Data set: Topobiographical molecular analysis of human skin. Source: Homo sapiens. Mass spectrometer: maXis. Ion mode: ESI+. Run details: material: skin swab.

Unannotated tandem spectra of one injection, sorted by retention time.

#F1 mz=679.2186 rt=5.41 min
> 50 %: 365.1331. 10–50 %: 366.1371, 338.1047, 337.1026. ≤ 10 %: 659.2070, 535.2396, 525.2638, 500.6616, 381.1301, 367.2078, 363.2055, 337.0609, 266.8366, 211.1032, 208.1727, 186.0194, 163.1153, 163.0746, 159.0804, 133.0637, 132.0611, 93.0698.

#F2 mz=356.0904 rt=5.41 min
> 50 %: 149.0576. 10–50 %: 354.0766, 105.0326. ≤ 10 %: 337.2325, 328.1545, 318.1725, 314.6924, 303.2270, 296.1644, 289.9836, 285.0549, 283.1624, 283.0177, 278.0925, 249.1792, 220.9827, 215.0209, 179.0014, 163.0746, 156.1053, 149.0915, 127.1116.

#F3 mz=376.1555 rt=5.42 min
> 50 %: 149.0579. 10–50 %: 337.1015, 150.0606, 105.0323. ≤ 10 %: 361.2664, 338.0989, 334.0986, 325.1900, 294.0878, 268.1677, 261.1449, 249.1439, 234.0717, 207.1328, 205.1574, 203.8978, 169.1266, 159.1155, 158.1064, 155.1009, 137.0981, 106.0428.

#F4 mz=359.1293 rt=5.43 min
> 50 %: 163.0734. 10–50 %: 164.0768, 149.0580, 105.0320. ≤ 10 %: 338.1628, 325.6706, 321.1121, 317.1512, 298.1797, 265.2477, 261.1031, 238.2422, 227.1250, 226.1223, 211.1725, 201.0885, 187.1029, 164.0307, 160.9868, 152.9715, 114.1244, 106.0420.

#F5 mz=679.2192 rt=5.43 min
> 50 %: 365.1332. 10–50 %: 366.1380, 338.1039, 337.1021. ≤ 10 %: 661.4958, 659.4188, 599.8906, 523.2699, 510.3841, 391.3161, 367.2420, 367.1400, 365.1860, 360.2361, 337.2202, 315.1934, 290.2071, 243.0969, 212.9676, 164.0791, 125.0600, 107.0851.

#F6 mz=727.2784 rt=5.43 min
> 50 %: 725.3457, 412.2363, 411.2270, 367.1796, 337.1005, 225.1594, 145.0970, 129.0647, 119.0818. 10–50 %: 638.6300, 569.3152, 554.7372, 501.3380, 428.2367, 376.6912, 360.2210, 354.1976, 239.0530, 228.1479, 191.1495, 163.1127, 131.0863.

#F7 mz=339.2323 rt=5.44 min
> 50 %: 337.1030. ≤ 10 %: 337.2332, 311.1578, 293.1203, 279.2375, 279.1279, 265.0113, 264.2351, 250.1184, 247.1246, 245.2280, 237.1357, 229.1159, 211.0541, 209.1140, 188.0478, 185.1257, 165.0508, 163.0726, 141.9545, 105.0326.

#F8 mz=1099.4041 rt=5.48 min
> 50 %: 1095.4987, 860.3836, 799.3510, 739.3245, 679.3095, 619.2878, 559.2686, 417.2354, 357.2209, 133.0936. 10–50 %: 1096.5175, 1040.4431, 1039.4301, 979.4201, 919.3854, 861.3716, 358.2227, 287.1725, 227.1383, 207.1042, 193.1024, 157.0981.

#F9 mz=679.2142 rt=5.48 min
> 50 %: 365.1338, 337.1026. 10–50 %: 366.1367, 338.1068. ≤ 10 %: 677.4003, 675.4055, 609.1639, 515.5672, 503.2542, 456.1400, 444.2401, 423.2853, 381.2235, 368.1421, 367.1411, 365.2316, 339.1090, 335.2188, 223.1486, 221.1188, 217.1193, 88.1162.

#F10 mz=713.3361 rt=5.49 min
> 50 %: 434.0742, 337.0940, 319.2232, 227.0562, 211.1630, 129.0502, 111.0439. 10–50 %: 711.3219, 674.3784, 551.1562, 444.0976, 442.2323, 369.2311, 366.1415, 358.2579, 338.2251, 321.0944, 281.0379, 143.1081, 113.0438, 104.0599, 97.1002.

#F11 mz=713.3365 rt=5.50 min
> 50 %: 710.3192, 675.4363, 653.9954, 643.4273, 641.3059, 622.4551, 604.3351, 483.2177, 461.6724, 455.1765, 438.2554, 400.0721, 377.2780, 315.1476, 311.0913, 309.2180, 306.1456, 235.0858, 227.1340, 213.0477, 143.0700, 111.0432.

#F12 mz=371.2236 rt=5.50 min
> 50 %: 171.0994, 127.1104. 10–50 %: 363.1666, 342.2039, 341.6634, 299.0868, 294.1493, 268.2546, 252.1507, 247.2341, 243.0845, 227.1264, 208.1183, 195.0616, 190.1179, 189.1095, 149.0581, 126.0871, 125.0934, 110.9712, 106.0364, 105.0703.

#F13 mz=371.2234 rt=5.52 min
> 50 %: 189.1091, 127.1092. 10–50 %: 356.2622, 331.0602, 318.1547, 313.0334, 269.1475, 267.0803, 262.1096, 231.0943, 227.1233, 211.0627, 204.0426, 201.1026, 179.1797, 171.0988, 161.9974, 149.0551, 147.1171, 125.0940, 116.9839, 111.1157.

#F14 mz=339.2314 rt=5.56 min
> 50 %: 337.1019. 10–50 %: 337.2317. ≤ 10 %: 337.1913, 329.2109, 323.1070, 321.2232, 277.1917, 249.0193, 245.0757, 240.1026, 228.8874, 209.1063, 199.0611, 165.1250, 163.0735, 141.0937, 105.0357.

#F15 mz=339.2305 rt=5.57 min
> 50 %: 337.1034. ≤ 10 %: 337.2319, 337.1840, 327.0896, 323.2508, 321.2050, 318.1709, 303.2238, 298.7398, 276.0772, 273.8651, 163.0697, 142.9607, 123.1156, 121.0977, 115.0097, 105.0296.

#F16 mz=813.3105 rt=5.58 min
> 50 %: 809.4006, 732.3455, 559.7736, 491.3106, 252.1792, 251.1802, 195.1144, 171.1131, 106.0713, 105.0663, 91.0517. 10–50 %: 810.3857, 654.3772, 324.0010, 312.2053, 237.1542, 213.1361, 192.1129, 175.1469, 155.0887, 143.0844, 117.0713.

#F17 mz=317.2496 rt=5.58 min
> 50 %: 149.0582, 105.0318. 10–50 %: 299.2589, 281.2422, 266.9051, 155.1398. ≤ 10 %: 281.1447, 239.2069, 221.1012, 213.0838, 191.1771, 183.1402, 161.1305, 161.1005, 150.0580, 147.1125, 135.0735, 133.1028, 125.0979, 115.0503, 107.0811, 107.0359.

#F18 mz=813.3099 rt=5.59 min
> 50 %: 811.4254, 811.3198, 810.3984, 809.3985, 734.3448, 733.3479, 573.2660, 454.2271, 312.2020, 269.1869, 251.1821, 196.1183, 195.1183, 145.1029. 10–50 %: 751.4177, 587.2585, 566.7759, 507.4870, 192.0909, 154.0727, 133.1005, 117.0712.

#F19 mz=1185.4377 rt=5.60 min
> 50 %: 1181.5592, 1125.4723, 1066.4585, 1065.4463, 1006.4400, 1005.4203, 946.4131, 945.4036, 885.3869, 826.3846, 825.3659, 765.3486, 705.3124, 503.2761, 443.2579, 383.2343, 326.2164, 279.1613, 205.1006, 195.1033, 193.1007. 10–50 %: 221.1366.

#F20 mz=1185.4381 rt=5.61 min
> 50 %: 1181.5515, 1126.4817, 1125.4681, 1066.4473, 1065.4512, 1006.4399, 1005.4354, 945.4100, 885.3995, 825.3613, 765.3334, 443.2505, 283.1450, 205.1001. 10–50 %: 1183.4718, 1013.2693, 1007.4203, 946.4070, 886.3995, 826.3674, 425.2347, 117.0700.

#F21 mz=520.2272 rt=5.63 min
> 50 %: 163.0716, 117.0897. 10–50 %: 517.3176, 485.3268, 415.0591, 369.1332, 323.1473, 309.1728, 305.9650, 282.1541, 265.1040, 221.1127, 184.0737, 164.0752, 163.0240, 105.0310. ≤ 10 %: 342.1820, 315.1372, 233.0662, 171.1183, 116.8529, 106.0406.

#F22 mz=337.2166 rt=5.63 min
> 50 %: 335.2234, 335.1754, 334.1752, 321.1479, 314.6603, 299.8405, 294.0540, 277.8872, 272.0978, 268.1668, 267.0578, 266.1358, 247.0811, 228.1631, 195.1339, 172.1367, 151.1158, 147.0739, 123.0957, 121.1010, 97.0630, 93.0699.

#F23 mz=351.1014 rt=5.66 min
> 50 %: 349.1929, 349.1622, 342.1783, 334.3074, 327.0932, 325.0218, 322.6854, 320.2152, 319.1665, 311.0529, 263.0732, 253.1526, 235.1713, 235.1225, 218.1606, 204.9355, 198.1225, 198.0945, 130.9759, 125.1335, 125.0868, 99.0732.

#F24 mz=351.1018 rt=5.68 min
> 50 %: 349.2305, 349.1965, 333.2817, 333.2381, 328.1728, 294.2035, 290.1836, 278.0231, 263.1022, 260.1533, 245.1348, 233.0814, 190.1586, 179.0814, 163.0748, 157.0832, 149.1305, 149.0916, 128.0639, 105.0296. 10–50 %: 349.1736.

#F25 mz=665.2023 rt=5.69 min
> 50 %: 351.1188. 10–50 %: 352.1166, 339.1084, 338.1054, 337.1023. ≤ 10 %: 663.3499, 662.3970, 626.3703, 523.2567, 404.6746, 366.1281, 365.1301, 353.1310, 335.1201, 320.2436, 290.8986, 229.1552, 221.0745, 213.1245, 163.0748, 145.0938, 107.0811.

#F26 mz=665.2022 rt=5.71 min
> 50 %: 351.1155, 337.1016. 10–50 %: 663.3358, 662.3381, 445.2928, 444.2697, 365.1389, 352.1210, 351.1848, 339.1803, 338.1059, 272.2182. ≤ 10 %: 645.0275, 612.4122, 526.7509, 385.2286, 293.2023, 285.6900, 215.0215, 209.1350, 205.1178, 157.0957.

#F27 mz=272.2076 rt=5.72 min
> 50 %: 183.1728, 90.0535. 10–50 %: 254.2091, 184.1783, 165.1644, 123.1160, 109.0994, 95.0839. ≤ 10 %: 237.2125, 236.0717, 229.0650, 211.2017, 201.1620, 193.1920, 166.1639, 153.0921, 126.0950, 113.0964, 110.1030, 107.0832, 97.1002, 91.0569.

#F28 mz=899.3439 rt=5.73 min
> 50 %: 895.4503, 819.3848, 625.3682, 625.2850, 624.2763, 600.2727, 540.2575, 435.2458, 337.2080, 316.1811, 277.1929, 222.1356, 213.1216, 211.1439, 209.1293, 197.1288, 171.1071, 155.0775, 146.1008, 128.0594, 111.0812, 105.0701.

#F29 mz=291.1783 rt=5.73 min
> 50 %: 273.1685, 247.1985, 194.1255, 193.1202. 10–50 %: 286.1506, 284.1894, 272.2259, 255.2179, 245.1194, 229.1823, 215.1145, 209.0488, 202.1106, 201.1117, 95.0521.

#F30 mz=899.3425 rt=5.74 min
> 50 %: 775.2402, 745.4457, 675.3284, 653.0912, 479.2255, 388.2235, 373.1192, 337.1126, 316.1862, 277.1930, 267.1748, 263.0603, 241.1574, 221.1258, 213.1651, 185.1286, 169.0984, 155.0590, 149.0965, 129.0664, 119.0857, 93.0680.

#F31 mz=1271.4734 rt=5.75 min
> 50 %: 1212.5150, 1211.5183, 1151.4849, 1092.4740, 1091.4608, 1031.4347, 649.3265. 10–50 %: 1267.5735, 1213.4980, 1154.5089, 1153.4940, 1152.4879, 972.4139, 971.4175, 911.3854, 791.3636, 651.3431, 589.3104, 410.2451, 315.1479, 181.1065, 169.0984.

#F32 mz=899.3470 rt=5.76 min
> 50 %: 896.4417, 753.6758, 337.2144, 207.1072, 195.1117, 129.0698. 10–50 %: 849.8477, 603.3195, 492.8809, 491.1301, 464.1153, 385.2014, 371.0789, 241.1481, 211.1484, 202.1304, 182.1059, 145.0987, 143.0846, 142.0779, 119.0879, 105.0653.

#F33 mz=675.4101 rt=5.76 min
> 50 %: 365.1326. 10–50 %: 366.1345, 337.1034. ≤ 10 %: 579.8433, 485.3269, 474.3912, 467.3181, 339.2060, 335.2410, 335.1718, 331.2740, 331.1954, 301.2192, 255.0733, 223.1547, 215.1086, 160.9996, 151.0743, 149.0564, 106.0386, 105.0704, 105.0317.

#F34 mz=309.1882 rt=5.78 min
> 50 %: 291.1942. 10–50 %: 292.1970, 263.1987, 245.1877, 179.1017, 171.0978, 165.0876, 153.0912, 151.1085. ≤ 10 %: 307.0884, 274.2019, 273.1843, 264.2010, 255.1677, 193.1211, 172.1029, 166.0999, 163.0721, 145.0986, 135.0808, 109.0275, 107.0850.

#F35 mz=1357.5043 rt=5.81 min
> 50 %: 1353.6156, 1298.5562, 1297.5543, 1237.5194, 1178.5110, 1177.4993, 997.4369. 10–50 %: 1354.6144, 1238.5350, 1117.5061, 1117.4629, 937.4250, 817.3730, 495.2869, 432.2952, 375.2113, 319.1595, 273.1648, 247.1481, 223.0834, 133.1189, 129.9858.

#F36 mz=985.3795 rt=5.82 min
> 50 %: 866.3836, 461.2714, 233.1256, 189.9750, 106.0705. 10–50 %: 980.4535, 685.3154, 620.3890, 433.0562, 419.1685, 383.3384, 319.2128, 293.1819, 225.1580, 210.1339, 199.1172, 159.0831, 128.0639, 119.0857, 109.0632, 105.0681, 95.0831.

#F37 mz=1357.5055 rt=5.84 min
> 50 %: 1298.5417, 1297.5518, 1237.5256, 1177.5051. 10–50 %: 1354.6631, 1354.5942, 1299.5427, 1240.5327, 1239.5232, 1238.5210, 1178.5010, 1119.4882, 1117.4696, 1058.4535, 997.4135, 363.1820, 302.2242, 263.1410, 237.1267, 207.1087, 193.0962, 155.0565.

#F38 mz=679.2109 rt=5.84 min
> 50 %: 365.1333, 337.1023. 10–50 %: 366.1382, 338.1044. ≤ 10 %: 677.4029, 611.4335, 575.1801, 505.3262, 499.2174, 497.2603, 471.3412, 452.1872, 437.2533, 405.3069, 367.1341, 338.1776, 311.2143, 184.0751, 163.0732, 157.0982, 124.0439, 105.0683.

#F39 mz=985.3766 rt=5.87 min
> 50 %: 983.5832, 983.5121, 983.3872, 982.4841, 904.4326, 805.3514, 685.3162, 626.2857, 565.2568, 364.2226, 363.2402, 263.1360, 241.1512, 208.1184, 207.1153, 195.1144, 186.1389, 183.1122, 169.0647, 129.0693, 121.1076, 105.0652.

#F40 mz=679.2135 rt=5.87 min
> 50 %: 365.1329, 337.1025. 10–50 %: 366.1380, 338.1053. ≤ 10 %: 677.3658, 650.6444, 643.3773, 642.4648, 557.6964, 469.1960, 460.1446, 407.3186, 369.1969, 367.1434, 349.1682, 321.6862, 295.0742, 266.9700, 266.1261, 211.1467, 208.1241, 194.1852.

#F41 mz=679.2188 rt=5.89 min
> 50 %: 365.1327, 337.1030. 10–50 %: 366.1359, 338.1042. ≤ 10 %: 677.4018, 677.3350, 608.3646, 483.0956, 480.6733, 441.7170, 419.6813, 367.1386, 355.6699, 339.1059, 338.2764, 337.1988, 336.1625, 214.1677, 163.0697, 151.0034, 149.0989, 105.0309.

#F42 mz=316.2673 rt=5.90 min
> 50 %: 149.0573, 106.0842. 10–50 %: 298.2734, 256.2375, 255.2303, 167.0651, 150.0605, 105.0307. ≤ 10 %: 314.2379, 301.2162, 300.2744, 299.2761, 277.0692, 227.1341, 218.0667, 185.0827, 177.0842, 149.0868, 126.8384, 107.0862, 106.0375, 95.0822.

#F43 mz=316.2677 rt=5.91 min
> 50 %: 149.0578, 106.0842. 10–50 %: 255.2280, 150.0643, 105.0323. ≤ 10 %: 314.1603, 298.2675, 285.1290, 280.2386, 280.2054, 257.2369, 256.2348, 203.0670, 167.0689, 149.1547, 107.0876, 107.0482, 106.0352, 99.0435.

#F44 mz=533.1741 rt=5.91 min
> 50 %: 362.1261. 10–50 %: 503.1362, 363.1277, 163.0733, 105.0321. ≤ 10 %: 531.3553, 522.1487, 521.1479, 505.1381, 504.1384, 399.1081, 381.0961, 364.1257, 359.0793, 255.0491, 197.0097, 178.9966, 164.0767, 160.9900.

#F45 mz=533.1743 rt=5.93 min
> 50 %: 362.1244. 10–50 %: 531.3682, 504.1304, 503.1369, 365.1357, 363.1213, 105.0339. ≤ 10 %: 515.2651, 501.9976, 487.4492, 433.2134, 341.0613, 301.1019, 295.0811, 268.1571, 263.0120, 220.1120, 196.1517, 163.0708, 137.1315, 113.0566, 95.0851.

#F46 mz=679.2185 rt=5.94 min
> 50 %: 365.1334, 337.1032. 10–50 %: 366.1350, 338.1053. ≤ 10 %: 677.3743, 661.4350, 507.2721, 444.0978, 441.7299, 381.1940, 369.2351, 367.1418, 339.1129, 337.1950, 328.8466, 321.9216, 310.1769, 303.1130, 283.1651, 161.0954, 105.0318, 95.0521.

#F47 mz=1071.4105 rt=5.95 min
> 50 %: 990.4598, 951.4343, 831.3806, 772.3473, 711.3267, 652.3140, 651.2916, 510.2857, 449.2702, 329.2298, 251.1699, 221.1337, 167.0836, 145.1015, 117.0679. 10–50 %: 1021.9394, 244.7397, 235.1439, 190.1312, 173.0875, 129.0716, 119.0892.

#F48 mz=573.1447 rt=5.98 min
> 50 %: 365.1339, 337.0991. 10–50 %: 571.3203, 553.3333, 552.3049, 541.3211, 529.0023, 519.3148, 477.1922, 444.0933, 366.1382, 338.1082, 323.7217, 308.2014, 262.1122, 261.1068, 243.1462, 227.1229, 221.1346, 121.0965, 109.0984, 107.0831.

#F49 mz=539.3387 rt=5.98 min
> 50 %: 537.3345, 534.3308, 530.8505, 475.2918, 127.1106. 10–50 %: 531.9421, 531.3541, 506.3765, 501.0443, 477.2834, 403.2039, 399.2175, 395.4764, 367.2357, 356.2360, 346.2466, 286.1805, 159.1172, 133.0834, 121.0638, 109.0963, 109.0610.

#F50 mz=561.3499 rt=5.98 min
> 50 %: 552.8585, 233.1852, 133.0833. 10–50 %: 559.3672, 559.3195, 559.2276, 555.8498, 538.6949, 535.1614, 507.5054, 490.3104, 479.2549, 459.3002, 407.1825, 365.1372, 345.2066, 337.0999, 323.2247, 269.1084, 239.1329, 171.1026, 131.0759.

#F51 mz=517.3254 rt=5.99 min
> 50 %: 511.8163, 511.3121, 508.8339. 10–50 %: 515.3410, 515.3079, 514.3338, 511.8539, 509.8345, 509.3423, 508.6518, 497.3004, 472.0077, 460.1741, 452.7769, 419.2128, 387.1114, 323.2425, 272.0911, 254.1295, 205.1631, 193.0895, 133.0811.

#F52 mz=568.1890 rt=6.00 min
> 50 %: 341.0981, 193.0835, 149.0575. 10–50 %: 342.1026, 150.0604, 105.0322. ≤ 10 %: 540.5099, 484.2364, 480.1936, 385.1211, 365.1292, 359.1389, 343.1051, 295.0668, 259.0831, 258.9520, 233.0751, 194.0853, 148.9968, 109.1026, 107.0481, 106.0352.

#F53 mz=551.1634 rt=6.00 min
> 50 %: 193.0837, 149.0578. 10–50 %: 341.0966, 163.0768, 150.0608, 105.0316. ≤ 10 %: 538.4873, 538.0214, 526.9922, 496.4665, 494.1259, 424.2306, 385.1274, 365.1280, 342.0932, 261.1145, 247.9223, 194.0855, 193.1254, 159.0779, 151.0643, 149.0891.

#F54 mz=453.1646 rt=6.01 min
> 50 %: 407.2621, 389.2202, 387.7454, 386.7438, 326.2018, 295.0664, 279.2342, 277.2149, 253.1429, 233.1905, 221.1372, 200.1086, 177.1110, 161.0600, 149.0551, 141.1101, 133.0852, 121.0652. 10–50 %: 284.1393, 276.1497, 229.0888, 113.0903.

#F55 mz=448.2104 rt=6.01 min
> 50 %: 163.0730. 10–50 %: 304.1937, 302.2307, 285.1433, 211.1378, 188.1051, 164.0802, 149.0573, 105.0318. ≤ 10 %: 431.2195, 409.1058, 328.1689, 289.2054, 287.1534, 265.1732, 250.1467, 214.1152, 207.0813, 150.0617, 121.1009, 119.0834, 107.0852.

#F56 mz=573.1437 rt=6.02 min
> 50 %: 365.1330, 337.0988. 10–50 %: 529.1855, 491.1959, 447.2497, 389.7094, 371.3200, 366.1356, 365.1927, 353.2068, 338.1016, 323.2069, 313.1954, 302.1030, 261.1078, 258.2774, 233.0813, 205.1945, 169.1009, 163.9900, 149.1474, 149.0592.

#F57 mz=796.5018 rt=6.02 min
> 50 %: 779.5211, 355.1413, 234.1935, 233.1865, 107.0831. 10–50 %: 743.4110, 570.1603, 527.3211, 506.3320, 467.2426, 447.7586, 447.4137, 429.2290, 409.7336, 312.1583, 245.0725, 181.0983, 163.0747, 149.0576, 125.0534, 121.0662, 107.0482.

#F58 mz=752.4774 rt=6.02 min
> 50 %: 736.4906, 735.4804, 365.1333. 10–50 %: 731.4954, 721.2929, 657.1364, 547.9171, 373.2303, 366.1356, 309.1377, 251.0426, 233.1852, 205.1461, 185.0960, 173.0953, 133.1096, 131.0714, 121.0638, 105.0275, 103.0523, 99.0712, 91.0517.

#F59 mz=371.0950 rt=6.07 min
> 50 %: 163.0737, 105.0321. 10–50 %: 369.1145, 310.0927, 309.0945, 164.0740, 106.0358. ≤ 10 %: 368.1469, 312.0880, 311.0518, 293.0280, 262.9945, 257.0082, 248.9933, 240.0501, 235.0109, 230.0166, 192.0054, 181.0123, 177.0053, 165.0151, 103.0503.

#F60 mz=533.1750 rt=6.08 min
> 50 %: 362.1260. 10–50 %: 503.1360, 399.1093, 363.1275, 105.0321. ≤ 10 %: 522.1514, 521.1439, 504.1396, 400.1136, 382.1028, 381.0983, 364.1232, 301.1076, 240.0858, 197.0098, 178.9983, 164.0770, 163.0734, 106.0347.
